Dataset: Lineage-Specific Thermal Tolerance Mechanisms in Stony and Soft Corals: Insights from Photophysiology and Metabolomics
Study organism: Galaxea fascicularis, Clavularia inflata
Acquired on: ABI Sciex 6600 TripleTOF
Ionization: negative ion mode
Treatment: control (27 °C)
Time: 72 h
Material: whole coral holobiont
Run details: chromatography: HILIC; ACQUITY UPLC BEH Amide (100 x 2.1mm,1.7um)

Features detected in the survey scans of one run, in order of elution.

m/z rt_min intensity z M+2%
154.947 6.66 1.9e6 - -
447.035 6.66 1.3e6 - -
106.041 6.67 6.1e6 - -
163.025 6.67 1.9e6 - -
365.032 6.67 1.3e6 - -
463.012 6.67 7.9e5 - -
117.021 6.69 1.4e6 - -
613.008 6.69 6.4e5 1 34
82.041 6.70 4.8e6 - -
359.015 6.70 8.5e5 1 -
106.041 6.71 6.2e6 - -
93.009 6.71 4.4e6 - -
172.958 6.71 3.7e6 - -
749.236 6.71 1.8e6 1 -
164.035 6.72 7.2e5 - -
116.929 6.76 1.0e7 - -
195.906 6.76 3.6e6 - -
282.948 6.76 1.3e6 - -
117.929 6.76 1.2e6 - -
192.911 6.76 1.1e6 - -
424.960 6.76 7.3e5 - -
342.956 6.76 6.8e5 - -
200.945 6.77 2.1e6 - -
260.954 6.77 1.2e6 - -
165.019 6.77 1.1e6 - -
276.931 6.77 7.8e5 - -
91.030 6.78 7.5e6 - -
196.885 6.79 1.1e7 - -
176.934 6.79 2.0e6 - -
122.036 6.79 1.7e6 - -
175.937 6.79 1.6e6 - -
156.927 6.79 1.4e6 - -
336.846 6.79 1.1e6 - -
696.703 6.79 1.1e6 - -
261.836 6.79 9.1e5 - -
578.753 6.79 7.4e5 - -
259.839 6.80 1.1e7 - -
236.884 6.80 6.7e6 - -
336.859 6.80 6.6e6 - -
314.864 6.80 6.0e6 - -
97.959 6.80 5.8e6 - -
456.810 6.80 4.3e6 - -
330.842 6.80 3.8e6 - -
434.814 6.80 3.4e6 - -
179.883 6.80 3.3e6 - -
178.951 6.80 3.0e6 1 12
118.942 6.80 2.4e6 - -
450.792 6.80 2.1e6 - -
576.760 6.80 2.0e6 - -
554.765 6.80 1.9e6 - -
254.894 6.80 1.7e6 - -
218.905 6.80 1.7e6 - -
570.742 6.80 1.6e6 - -
436.810 6.80 1.5e6 - -
260.839 6.80 1.4e6 - -
316.860 6.80 1.2e6 - -
712.671 6.80 8.9e5 - -
178.913 6.80 8.2e5 - -
176.917 6.81 7.7e6 - -
98.964 6.81 6.1e6 - -
195.927 6.81 3.2e6 - -
79.957 6.81 2.2e6 - -
360.805 6.81 1.2e6 - -
276.918 6.81 8.4e5 - -
254.949 6.81 8.2e5 - -
122.000 6.81 7.2e5 - -
358.841 6.82 5.7e6 - -
380.823 6.82 3.4e6 - -
116.025 6.82 3.2e6 - -
358.828 6.82 2.9e6 1 22
494.755 6.82 9.0e5 - -
614.705 6.82 8.8e5 - -
500.774 6.83 1.0e7 - -
762.648 6.83 3.6e6 - -
740.670 6.83 3.3e6 - -
718.690 6.83 2.4e6 - -
1024.525 6.83 2.3e6 - -
620.720 6.83 2.3e6 - -
784.629 6.83 2.0e6 - -
882.597 6.83 1.9e6 - -
893.588 6.83 1.7e6 - -
781.624 6.83 1.5e6 - -
374.806 6.83 1.4e6 - -
642.699 6.83 1.4e6 - -
904.578 6.83 1.3e6 1 -
1046.506 6.83 1.3e6 - -
751.652 6.83 1.2e6 - -
598.737 6.83 1.1e6 - -
980.565 6.83 1.0e6 - -
636.688 6.83 9.4e5 - -
778.618 6.83 8.6e5 - -
756.637 6.83 8.4e5 - -
702.670 6.83 7.2e5 - -
699.663 6.83 7.1e5 - -
920.548 6.83 6.9e5 - -
99.020 6.84 9.8e6 - -
522.757 6.84 4.3e6 - -
158.925 6.84 3.1e6 - -
1002.547 6.84 2.0e6 - -
205.000 6.84 1.9e6 - -
